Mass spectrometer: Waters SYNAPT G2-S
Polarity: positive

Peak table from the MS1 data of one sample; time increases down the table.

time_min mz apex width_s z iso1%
2.72 808.249 2.6e3 11 2 51
2.72 650.206 2.3e3 22 1 23
2.72 729.227 1.6e3 7 2 45
2.72 116.046 1.4e3 12 - -
2.72 175.071 8.5e2 18 - -
2.72 834.748 7.2e2 6 - -
2.72 191.143 5.9e2 15 - -
2.74 255.133 1.3e3 36 1 23
2.74 209.117 9.3e2 7 - -
2.74 183.068 6.7e2 16 - -
2.74 171.084 6.3e2 32 - -
2.74 331.130 5.4e2 9 - -
2.76 126.022 1.7e3 45 - -
2.76 191.106 7.5e2 11 - -
2.76 158.095 6.3e2 48 - -
2.78 147.058 7.5e2 5 - -
2.79 170.092 2.3e3 25 - -
2.79 206.044 1.1e3 21 - -
2.79 326.037 6.6e2 5 - -
2.79 123.044 6.5e2 27 - -
2.81 177.054 1.5e3 29 - -
2.81 485.046 7.3e2 7 - -
2.81 359.123 7.3e2 6 - -
2.81 181.122 6.6e2 16 - -
2.81 469.072 6.1e2 5 - -
2.81 108.044 6.1e2 14 - -
2.83 109.064 1.7e3 7 - -
2.83 177.127 1.2e3 9 - -
2.83 184.096 1.1e3 8 - -
2.83 178.053 1.1e3 13 - -
2.83 416.263 8.9e2 19 - -
2.83 164.037 5.5e2 20 - -
2.83 613.177 5.4e2 14 - -
2.83 149.134 5.3e2 11 - -
2.83 135.117 5.1e2 8 - -
2.84 271.170 9.8e2 5 - -
2.84 151.075 5.2e2 23 - -
2.86 272.063 2.2e3 23 - -
2.90 195.112 2.4e3 11 - -
2.90 713.060 1.3e3 9 - -
